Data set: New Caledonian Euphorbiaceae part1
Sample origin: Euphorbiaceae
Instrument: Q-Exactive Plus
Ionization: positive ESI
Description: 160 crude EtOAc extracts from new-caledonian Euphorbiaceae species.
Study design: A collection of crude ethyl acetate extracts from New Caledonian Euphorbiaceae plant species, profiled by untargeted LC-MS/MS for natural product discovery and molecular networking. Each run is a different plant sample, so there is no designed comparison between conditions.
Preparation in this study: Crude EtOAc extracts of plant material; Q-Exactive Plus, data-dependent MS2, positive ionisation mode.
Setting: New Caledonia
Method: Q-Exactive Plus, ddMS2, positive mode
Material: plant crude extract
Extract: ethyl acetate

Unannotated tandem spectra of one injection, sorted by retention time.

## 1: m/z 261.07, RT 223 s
229.0451 -- 3, 244.0357 -- 9, 245.0398 -- 100, 246.0419 -- 23

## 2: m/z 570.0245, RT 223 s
330.9897 -- 5, 344.9692 -- 3, 539.9774 -- 24, 540.9814 -- 5, 555.0009 -- 100, 556.0041 -- 17, 570.0248 -- 5

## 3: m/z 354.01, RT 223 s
64.9233 -- 3, 300.9785 -- 3, 312.9761 -- 7, 315.9659 -- 3, 318.9897 -- 6, 329.9455 -- 26, 330.9896 -- 100, 331.9931 -- 10, 333.9778 -- 2, 340.9746 -- 2, 344.9691 -- 58, 345.9727 -- 6, 349.0004 -- 34, 350.0026 -- 3

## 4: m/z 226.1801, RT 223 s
55.0548 -- 97, 67.0547 -- 56, 69.0702 -- 86, 71.0495 -- 50, 74.0253 -- 45, 83.0863 -- 89, 95.0855 -- 50, 97.1014 -- 62, 100.1123 -- 78, 107.0856 -- 100, 111.0809 -- 67, 120.0558 -- 56, 125.0966 -- 47, 130.1750 -- 52, 181.1214 -- 60, 192.9108 -- 99, 208.0511 -- 65, 220.9070 -- 97

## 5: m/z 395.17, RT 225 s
98.0968 -- 100, 99.1002 -- 4, 182.1540 -- 17, 311.1170 -- 56, 312.1199 -- 7, 330.9893 -- 6

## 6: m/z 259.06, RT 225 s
228.0406 -- 1, 243.0292 -- 1, 244.0363 -- 20, 245.0392 -- 1, 259.0599 -- 100

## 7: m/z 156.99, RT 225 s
53.9397 -- 5, 72.9377 -- 5, 73.9383 -- 3, 74.9381 -- 30, 78.9975 -- 11, 92.9484 -- 11, 97.0079 -- 27, 106.9922 -- 58, 110.0715 -- 6, 113.9639 -- 4, 114.9653 -- 4, 115.9642 -- 100, 125.0025 -- 87, 126.9554 -- 8, 133.9499 -- 4, 133.9745 -- 22, 144.9658 -- 3, 151.9610 -- 2

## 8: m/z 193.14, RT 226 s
64.0275 -- 3, 72.0450 -- 3, 100.0760 -- 8, 119.0492 -- 100, 120.0525 -- 16, 193.1414 -- 12

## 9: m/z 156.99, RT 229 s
53.9397 -- 6, 72.9376 -- 4, 74.9380 -- 27, 78.9974 -- 10, 92.9484 -- 10, 97.0078 -- 27, 106.9921 -- 57, 110.0715 -- 6, 113.9638 -- 5, 114.9662 -- 4, 115.9641 -- 100, 116.9730 -- 2, 125.0024 -- 97, 126.9553 -- 8, 133.9502 -- 4, 133.9744 -- 26, 144.9660 -- 3

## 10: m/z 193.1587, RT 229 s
71.0496 -- 15, 79.0546 -- 7, 81.0704 -- 19, 83.0858 -- 4, 91.0546 -- 7, 93.0702 -- 23, 95.0856 -- 17, 105.0700 -- 18, 107.0856 -- 64, 107.9599 -- 8, 109.0648 -- 7, 109.1014 -- 13, 111.0805 -- 19, 119.0491 -- 39, 119.0856 -- 36, 120.0523 -- 7, 121.1010 -- 9, 123.0802 -- 11, 123.1168 -- 8, 133.1010 -- 43, 135.0439 -- 9, 135.1166 -- 100, 136.1205 -- 7, 137.0957 -- 18, 147.1163 -- 11, 175.1478 -- 73, 176.1509 -- 7, 193.1583 -- 76

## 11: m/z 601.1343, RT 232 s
64.0559 -- 11, 107.0494 -- 4, 121.0284 -- 4, 123.0440 -- 38, 149.0594 -- 3, 153.0179 -- 100, 154.0212 -- 4, 177.0546 -- 4, 199.0751 -- 10, 203.0332 -- 6, 231.0648 -- 12, 267.0659 -- 4, 269.0803 -- 5, 271.0956 -- 12, 295.0595 -- 21, 297.0751 -- 30, 298.0787 -- 4, 313.0699 -- 7, 323.0547 -- 13, 401.1019 -- 4, 403.1176 -- 9, 429.0971 -- 8, 431.1132 -- 11

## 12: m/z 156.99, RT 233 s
53.9398 -- 5, 72.9376 -- 4, 74.9380 -- 28, 78.9974 -- 9, 92.9484 -- 9, 97.0078 -- 24, 106.9921 -- 51, 110.0715 -- 4, 113.9639 -- 4, 114.9662 -- 3, 115.9641 -- 100, 125.0025 -- 77, 126.9554 -- 7, 133.9502 -- 4, 133.9745 -- 22, 144.9657 -- 2

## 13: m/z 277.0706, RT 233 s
171.0448 -- 3, 188.0464 -- 7, 216.0412 -- 41, 217.0450 -- 4, 219.0282 -- 13, 229.0123 -- 7, 233.0440 -- 10, 244.0362 -- 11, 247.0234 -- 30, 262.0466 -- 100, 263.0497 -- 11, 277.0702 -- 82

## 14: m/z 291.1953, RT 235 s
67.0547 -- 3, 69.0703 -- 12, 79.0547 -- 6, 81.0702 -- 9, 91.0547 -- 3, 93.0700 -- 3, 95.0856 -- 6, 107.0857 -- 7, 109.0648 -- 8, 109.1012 -- 3, 119.0855 -- 6, 121.1012 -- 3, 131.0856 -- 5, 133.1011 -- 6, 135.0803 -- 12, 143.0851 -- 3, 145.1007 -- 3, 147.0802 -- 7, 149.0960 -- 3, 161.0962 -- 5, 163.0387 -- 100, 164.0426 -- 3, 175.0753 -- 16, 177.0543 -- 11, 189.0913 -- 12, 217.0860 -- 3, 219.1010 -- 3, 291.1925 -- 4

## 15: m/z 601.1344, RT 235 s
121.0286 -- 3, 123.0441 -- 36, 149.0596 -- 3, 153.0180 -- 100, 154.0217 -- 3, 177.0546 -- 4, 199.0755 -- 11, 203.0331 -- 5, 221.0444 -- 3, 231.0649 -- 15, 269.0800 -- 5, 271.0961 -- 9, 295.0598 -- 25, 296.0637 -- 2, 297.0753 -- 29, 298.0791 -- 3, 309.0786 -- 2, 313.0708 -- 6, 323.0551 -- 16, 339.0497 -- 3, 353.0644 -- 3, 401.1014 -- 3, 403.1180 -- 10, 429.0949 -- 7, 431.1132 -- 11

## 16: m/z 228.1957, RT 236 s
55.0549 -- 15, 57.0704 -- 5, 67.0548 -- 33, 69.0705 -- 22, 71.0497 -- 5, 79.0546 -- 6, 81.0703 -- 37, 83.0859 -- 41, 85.0652 -- 6, 91.0546 -- 5, 93.0701 -- 10, 95.0858 -- 100, 96.0893 -- 5, 97.0652 -- 8, 97.1013 -- 21, 105.0701 -- 7, 107.0859 -- 6, 109.1013 -- 64, 110.1049 -- 4, 111.0806 -- 5, 119.0856 -- 11, 123.1167 -- 7, 133.1012 -- 15, 137.0962 -- 6, 147.1170 -- 8, 175.1480 -- 18, 210.1847 -- 5, 212.0651 -- 29

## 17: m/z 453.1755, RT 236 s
55.0549 -- 8, 83.0496 -- 14, 111.0442 -- 23, 113.0599 -- 4, 114.0915 -- 3, 127.0755 -- 9, 129.0546 -- 2, 133.0285 -- 3, 149.0232 -- 28, 155.0701 -- 100, 156.0738 -- 4, 193.0494 -- 94, 194.0527 -- 5, 237.0755 -- 35, 238.0794 -- 2, 255.0858 -- 14, 281.1019 -- 23, 409.1507 -- 5, 453.1736 -- 3

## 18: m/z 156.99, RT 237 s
53.9398 -- 5, 57.0705 -- 4, 72.9376 -- 4, 74.9380 -- 32, 78.9975 -- 10, 92.9484 -- 10, 95.0495 -- 3, 97.0079 -- 24, 102.0916 -- 15, 106.9922 -- 56, 110.0714 -- 5, 113.9638 -- 4, 114.9661 -- 3, 115.9642 -- 100, 116.9725 -- 2, 125.0025 -- 84, 126.9555 -- 8, 133.9503 -- 4, 133.9745 -- 23, 144.9659 -- 3

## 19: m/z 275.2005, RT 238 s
55.0549 -- 18, 67.0547 -- 20, 69.0703 -- 18, 79.0546 -- 18, 81.0702 -- 35, 83.0859 -- 15, 91.0546 -- 42, 93.0702 -- 20, 95.0857 -- 29, 97.1014 -- 8, 105.0699 -- 82, 107.0857 -- 30, 109.1011 -- 12, 117.0697 -- 10, 119.0855 -- 73, 121.1011 -- 17, 131.0852 -- 22, 133.1010 -- 100, 135.1167 -- 10, 145.1009 -- 29, 147.1165 -- 73, 149.0959 -- 9, 159.1167 -- 26, 161.1322 -- 19, 173.1320 -- 11, 239.1790 -- 8, 257.1895 -- 12, 275.2001 -- 94

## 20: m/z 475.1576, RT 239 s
80.9026 -- 3, 108.0905 -- 3, 114.0913 -- 4, 129.8862 -- 3, 273.7378 -- 3, 299.1329 -- 3, 475.1568 -- 100

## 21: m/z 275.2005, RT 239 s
55.0549 -- 18, 67.0548 -- 26, 69.0704 -- 20, 79.0546 -- 19, 81.0702 -- 36, 83.0860 -- 20, 91.0546 -- 51, 93.0701 -- 28, 95.0858 -- 29, 105.0700 -- 92, 107.0858 -- 22, 109.1010 -- 17, 119.0856 -- 69, 121.1013 -- 15, 131.0855 -- 16, 133.1010 -- 100, 134.1045 -- 11, 135.1169 -- 15, 145.1009 -- 37, 147.1166 -- 83, 148.1197 -- 17, 149.0962 -- 10, 159.1161 -- 19, 161.1328 -- 17, 171.1161 -- 10, 173.1328 -- 11, 257.1899 -- 13, 275.2001 -- 66

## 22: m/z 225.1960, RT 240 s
55.0547 -- 2, 57.0705 -- 5, 61.0402 -- 9, 83.0859 -- 11, 97.0651 -- 4, 100.1123 -- 84, 101.1155 -- 3, 107.0856 -- 2, 143.1177 -- 19, 153.0905 -- 11, 156.9753 -- 3, 192.9108 -- 2, 225.1957 -- 100

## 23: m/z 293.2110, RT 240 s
55.0547 -- 7, 67.0548 -- 24, 69.0703 -- 11, 79.0545 -- 26, 81.0702 -- 45, 83.0858 -- 12, 91.0547 -- 9, 93.0702 -- 27, 95.0492 -- 21, 95.0857 -- 30, 97.1013 -- 10, 105.0700 -- 29, 107.0857 -- 100, 109.1015 -- 8, 111.0806 -- 10, 119.0855 -- 24, 121.1010 -- 13, 125.0958 -- 8, 131.0852 -- 11, 133.1010 -- 30, 145.1014 -- 13, 147.1166 -- 29, 149.0954 -- 21, 151.1113 -- 11, 175.1120 -- 7, 219.1745 -- 8, 226.8948 -- 8, 275.2001 -- 33

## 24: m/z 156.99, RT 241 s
53.9397 -- 5, 64.0552 -- 3, 72.9375 -- 4, 74.9380 -- 29, 78.9975 -- 8, 92.9484 -- 10, 97.0078 -- 23, 102.0916 -- 5, 106.9921 -- 53, 110.0714 -- 5, 113.9637 -- 4, 114.9661 -- 3, 115.9641 -- 100, 125.0024 -- 78, 126.9554 -- 6, 133.9500 -- 3, 133.9744 -- 23

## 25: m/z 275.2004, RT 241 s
55.0548 -- 9, 67.0547 -- 22, 69.0703 -- 20, 79.0546 -- 19, 81.0702 -- 42, 83.0859 -- 10, 91.0544 -- 48, 93.0702 -- 36, 95.0857 -- 33, 105.0700 -- 78, 107.0491 -- 7, 107.0857 -- 29, 109.1015 -- 14, 117.0699 -- 10, 119.0855 -- 66, 121.1011 -- 9, 131.0854 -- 23, 133.1010 -- 100, 145.1012 -- 27, 147.1168 -- 72, 149.0962 -- 9, 159.1162 -- 36, 161.1325 -- 15, 163.1113 -- 9, 173.1324 -- 8, 208.8826 -- 8, 226.8936 -- 25, 275.1999 -- 81

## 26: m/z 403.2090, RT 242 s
54.0573 -- 4, 69.0704 -- 5, 85.0591 -- 4, 97.0263 -- 5, 169.0471 -- 8, 188.0860 -- 5, 345.1675 -- 6, 403.2064 -- 100

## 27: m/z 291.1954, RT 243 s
55.0549 -- 26, 57.0341 -- 34, 67.0548 -- 28, 79.0547 -- 39, 81.0703 -- 53, 83.0858 -- 23, 91.0544 -- 24, 93.0701 -- 33, 95.0859 -- 26, 97.1014 -- 30, 105.0701 -- 33, 107.0857 -- 37, 109.0649 -- 44, 117.0700 -- 35, 119.0856 -- 62, 121.0649 -- 22, 121.1012 -- 22, 125.0961 -- 19, 131.0854 -- 43, 135.0803 -- 100, 143.0852 -- 21, 145.1009 -- 44, 147.0802 -- 51, 149.0959 -- 24, 157.1009 -- 23, 161.0958 -- 26, 273.1847 -- 28, 291.1945 -- 23

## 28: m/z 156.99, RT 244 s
53.9397 -- 4, 72.9376 -- 4, 74.9380 -- 29, 78.9975 -- 7, 92.9484 -- 9, 97.0079 -- 21, 102.0916 -- 3, 106.9921 -- 45, 110.0713 -- 4, 113.9639 -- 3, 114.9655 -- 3, 115.9641 -- 100, 125.0025 -- 72, 126.9554 -- 5, 133.9501 -- 3, 133.9745 -- 23, 144.9660 -- 2

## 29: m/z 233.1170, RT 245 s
128.0620 -- 12, 129.0700 -- 12, 131.0491 -- 14, 137.0594 -- 12, 141.0697 -- 29, 143.0854 -- 65, 145.1012 -- 17, 151.0748 -- 15, 157.0645 -- 18, 158.0722 -- 9, 163.0754 -- 11, 165.0910 -- 9, 169.0646 -- 34, 170.0723 -- 16, 171.0802 -- 97, 172.0854 -- 11, 173.0958 -- 21, 173.1318 -- 9, 174.0672 -- 39, 175.0752 -- 69, 186.0673 -- 44, 187.0751 -- 18, 188.0829 -- 61, 189.0908 -- 62, 201.0908 -- 100, 202.0943 -- 11, 203.1066 -- 93, 216.0478 -- 51

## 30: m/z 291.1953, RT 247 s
55.0549 -- 19, 57.0342 -- 100, 67.0548 -- 38, 69.0705 -- 15, 79.0546 -- 25, 81.0704 -- 39, 83.0859 -- 16, 85.0652 -- 22, 91.0546 -- 45, 93.0701 -- 32, 95.0858 -- 24, 105.0700 -- 30, 107.0857 -- 24, 109.0649 -- 39, 117.0701 -- 33, 119.0857 -- 26, 129.0702 -- 15, 131.0855 -- 41, 133.1009 -- 16, 135.0803 -- 55, 143.0855 -- 16, 145.1010 -- 31, 147.0806 -- 17, 149.0962 -- 13, 157.1010 -- 24, 161.0960 -- 22, 217.1586 -- 27, 273.1857 -- 14

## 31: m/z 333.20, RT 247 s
80.0236 -- 8, 101.9037 -- 5, 117.0874 -- 4, 121.1139 -- 4, 143.1512 -- 6, 153.0177 -- 10, 175.0732 -- 5, 217.1202 -- 21, 259.1658 -- 8, 286.8569 -- 6, 287.0399 -- 34, 301.1772 -- 100, 302.1797 -- 10, 305.0494 -- 6, 305.3549 -- 4, 309.9708 -- 5, 333.2038 -- 11

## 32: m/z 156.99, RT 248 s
53.9397 -- 3, 72.9376 -- 4, 74.9380 -- 29, 78.9975 -- 7, 92.9484 -- 10, 97.0079 -- 18, 102.0914 -- 2, 106.9921 -- 40, 110.0714 -- 4, 113.9638 -- 4, 114.9656 -- 3, 115.9641 -- 100, 125.0025 -- 61, 126.9555 -- 6, 133.9504 -- 3, 133.9745 -- 25, 144.9659 -- 2

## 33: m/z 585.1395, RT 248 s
107.0494 -- 52, 153.0181 -- 100, 177.0539 -- 4, 199.0747 -- 6, 231.0645 -- 9, 271.0967 -- 9, 295.0603 -- 26, 297.0753 -- 27, 298.0758 -- 4, 323.0538 -- 15, 387.1228 -- 5, 407.7327 -- 4, 415.1158 -- 8, 487.4583 -- 4

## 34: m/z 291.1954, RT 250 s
55.0549 -- 44, 57.0342 -- 22, 67.0548 -- 49, 69.0703 -- 23, 79.0546 -- 50, 81.0703 -- 70, 83.0859 -- 32, 91.0545 -- 39, 93.0701 -- 37, 95.0858 -- 29, 97.1014 -- 59, 105.0700 -- 38, 107.0858 -- 51, 109.0650 -- 23, 117.0699 -- 44, 119.0856 -- 100, 121.0647 -- 24, 125.0960 -- 35, 131.0854 -- 41, 135.0803 -- 46, 143.0850 -- 24, 145.1011 -- 56, 147.0802 -- 86, 149.0958 -- 28, 157.1006 -- 22, 161.0957 -- 27, 273.1850 -- 39, 291.1942 -- 32

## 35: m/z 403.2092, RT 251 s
57.0341 -- 2, 69.9572 -- 2, 81.0706 -- 3, 93.0804 -- 2, 105.0703 -- 2, 119.0854 -- 3, 226.2153 -- 3, 240.2314 -- 21, 292.1638 -- 4, 329.1819 -- 2, 355.0811 -- 5, 373.0912 -- 100, 374.0962 -- 16, 375.2134 -- 3, 388.1148 -- 9, 403.2039 -- 30

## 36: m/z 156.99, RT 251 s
53.9398 -- 5, 72.9376 -- 4, 74.9380 -- 31, 78.9974 -- 8, 92.9484 -- 11, 97.0079 -- 24, 102.0916 -- 2, 106.9921 -- 49, 110.0715 -- 5, 113.9639 -- 3, 114.9655 -- 3, 115.9641 -- 100, 125.0025 -- 73, 126.9554 -- 5, 133.9503 -- 3, 133.9745 -- 24

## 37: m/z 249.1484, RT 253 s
69.0705 -- 11, 71.0134 -- 4, 81.0703 -- 7, 93.0701 -- 11, 95.0861 -- 6, 107.0859 -- 4, 109.1016 -- 4, 113.0234 -- 25, 119.0855 -- 4, 121.1013 -- 26, 123.1169 -- 19, 137.0600 -- 4, 147.1167 -- 32, 153.0544 -- 5, 161.1322 -- 6, 171.1167 -- 4, 179.0701 -- 34, 185.1321 -- 5, 189.1273 -- 15, 193.0867 -- 4, 203.9379 -- 16, 207.1379 -- 69, 208.1414 -- 5, 208.9439 -- 11, 226.9309 -- 4, 226.9543 -- 26, 231.1379 -- 7, 249.1479 -- 100

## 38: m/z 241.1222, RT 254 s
91.0545 -- 43, 103.0544 -- 8, 105.0699 -- 14, 111.0442 -- 29, 113.0599 -- 7, 115.0543 -- 10, 117.0699 -- 100, 118.0730 -- 7, 121.0649 -- 6, 129.0698 -- 23, 135.0437 -- 4, 135.0802 -- 7, 137.0597 -- 9, 141.0693 -- 5, 143.0854 -- 10, 149.0595 -- 5, 163.0747 -- 4, 166.0771 -- 9, 179.0853 -- 4, 181.1009 -- 14, 194.0724 -- 11, 208.8835 -- 10, 209.0957 -- 18, 210.1033 -- 11, 226.0984 -- 36, 227.1022 -- 4, 236.8781 -- 4, 241.1219 -- 75

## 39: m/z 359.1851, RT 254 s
103.0544 -- 4, 106.0414 -- 4, 121.0648 -- 4, 123.0439 -- 7, 129.0697 -- 5, 131.0491 -- 12, 133.0647 -- 23, 135.0802 -- 9, 137.0595 -- 100, 138.0678 -- 20, 145.0645 -- 4, 150.0673 -- 5, 151.0752 -- 13, 157.0648 -- 10, 163.0750 -- 32, 173.0589 -- 4, 174.0676 -- 5, 175.0750 -- 38, 176.0804 -- 12, 188.0834 -- 14, 189.0907 -- 45, 190.0942 -- 8, 344.0148 -- 4

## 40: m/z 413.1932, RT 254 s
64.0053 -- 9, 139.0729 -- 12, 159.0415 -- 100, 160.0447 -- 13, 245.1143 -- 3

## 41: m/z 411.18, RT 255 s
64.0668 -- 6, 64.0704 -- 2, 81.0703 -- 2, 133.0650 -- 3, 137.0597 -- 18, 138.0630 -- 3, 139.0730 -- 14, 159.0417 -- 100, 163.0754 -- 4, 172.0494 -- 5, 216.0762 -- 6, 229.0847 -- 4, 245.1149 -- 4, 273.1104 -- 3, 277.0742 -- 3, 297.0436 -- 2, 411.1748 -- 2

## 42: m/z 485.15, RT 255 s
189.0914 -- 4, 192.9948 -- 8, 194.9746 -- 2, 208.9890 -- 7, 223.0051 -- 4, 297.9917 -- 11, 309.0218 -- 8, 313.0158 -- 100, 314.0197 -- 14, 327.0310 -- 2, 335.0364 -- 6, 341.0107 -- 9, 350.0235 -- 9, 351.0304 -- 5, 352.0395 -- 7, 365.0467 -- 6, 366.0540 -- 4, 367.0630 -- 2, 384.0658 -- 4, 397.0744 -- 8, 398.0815 -- 21, 399.0857 -- 4, 413.1075 -- 7, 429.0985 -- 5

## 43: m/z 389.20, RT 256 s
137.0598 -- 7, 143.0853 -- 11, 145.0647 -- 9, 146.0725 -- 6, 147.0804 -- 7, 151.0753 -- 15, 161.0958 -- 11, 162.0674 -- 10, 163.0753 -- 12, 166.0625 -- 7, 171.0803 -- 14, 175.0753 -- 100, 175.1113 -- 24, 176.0827 -- 20, 177.0909 -- 11, 179.1062 -- 6, 181.0858 -- 24, 188.0831 -- 14, 189.0908 -- 8, 192.0780 -- 20, 194.0936 -- 6, 195.1015 -- 30, 203.1066 -- 55, 204.1098 -- 5, 207.1013 -- 20, 208.1085 -- 5, 209.1170 -- 10, 221.1174 -- 5

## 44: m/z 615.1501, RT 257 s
107.0496 -- 2, 123.0442 -- 25, 153.0181 -- 100, 154.0214 -- 2, 213.0910 -- 6, 231.0649 -- 11, 281.0824 -- 4, 285.1132 -- 4, 309.0755 -- 53, 310.0789 -- 5, 311.0911 -- 43, 327.0865 -- 6, 337.0705 -- 29, 338.0723 -- 4, 445.1303 -- 2

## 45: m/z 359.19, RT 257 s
285.0387 -- 5, 288.0617 -- 2, 299.0540 -- 7, 300.0618 -- 5, 301.0335 -- 4, 313.0341 -- 15, 314.0402 -- 2, 315.0497 -- 5, 316.0544 -- 2, 326.0419 -- 5, 328.0575 -- 58, 329.0284 -- 19, 329.0622 -- 7, 330.0332 -- 3, 343.0442 -- 8, 344.0524 -- 100, 345.0559 -- 14

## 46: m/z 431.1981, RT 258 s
119.0604 -- 2, 195.0917 -- 10, 220.0868 -- 100, 221.0902 -- 8, 237.1133 -- 21, 238.1171 -- 2, 313.1446 -- 50, 314.1478 -- 7, 431.1977 -- 82

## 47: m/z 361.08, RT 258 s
286.0425 -- 6, 299.0528 -- 2, 300.0578 -- 7, 301.0646 -- 6, 302.0367 -- 4, 313.0340 -- 2, 314.0375 -- 15, 315.0410 -- 5, 316.0521 -- 4, 317.0570 -- 2, 327.0453 -- 4, 328.0565 -- 5, 329.0302 -- 3, 329.0611 -- 56, 330.0319 -- 18, 330.0641 -- 13, 331.0346 -- 6, 344.0501 -- 13, 345.0558 -- 100, 346.0579 -- 29, 361.0814 -- 25

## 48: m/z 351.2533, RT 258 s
67.0549 -- 44, 69.0704 -- 21, 79.0547 -- 40, 81.0703 -- 48, 83.0861 -- 16, 91.0546 -- 34, 93.0703 -- 75, 95.0859 -- 52, 105.0700 -- 41, 107.0858 -- 57, 109.1014 -- 34, 119.0858 -- 52, 121.1015 -- 66, 131.0855 -- 23, 133.1012 -- 59, 135.1168 -- 61, 145.1010 -- 34, 147.1168 -- 76, 149.1325 -- 39, 157.1011 -- 21, 159.1165 -- 31, 161.1324 -- 59, 171.1170 -- 24, 173.1327 -- 16, 175.1480 -- 24, 185.1328 -- 20, 241.1948 -- 23, 259.2055 -- 100

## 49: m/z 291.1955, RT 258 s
55.0186 -- 12, 55.0549 -- 16, 57.0342 -- 18, 67.0548 -- 23, 69.0704 -- 12, 79.0548 -- 24, 81.0704 -- 34, 91.0546 -- 19, 93.0703 -- 25, 95.0494 -- 19, 95.0858 -- 15, 97.1014 -- 12, 105.0703 -- 20, 107.0859 -- 27, 109.0650 -- 50, 117.0700 -- 19, 119.0856 -- 29, 121.0649 -- 12, 121.1014 -- 12, 131.0854 -- 20, 135.0805 -- 100, 145.1009 -- 20, 147.0804 -- 16, 149.0960 -- 13, 159.1170 -- 10, 161.0960 -- 13, 273.1854 -- 12, 291.1949 -- 12

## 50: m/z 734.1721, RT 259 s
299.2172 -- 2, 328.0555 -- 3, 344.0505 -- 13, 359.0759 -- 100, 360.0802 -- 7

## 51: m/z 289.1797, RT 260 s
55.0549 -- 7, 57.0342 -- 20, 67.0548 -- 9, 79.0547 -- 5, 81.0704 -- 8, 83.0859 -- 6, 91.0545 -- 6, 93.0703 -- 5, 95.0859 -- 6, 97.1013 -- 5, 105.0703 -- 7, 107.0494 -- 4, 107.0857 -- 6, 109.0647 -- 5, 109.1016 -- 6, 119.0855 -- 14, 121.0648 -- 6, 131.0857 -- 4, 133.1009 -- 5, 135.0803 -- 10, 147.0803 -- 8, 159.0803 -- 25, 161.0951 -- 5, 173.0956 -- 4, 177.0911 -- 4, 233.1535 -- 8, 271.1687 -- 14, 289.1794 -- 100
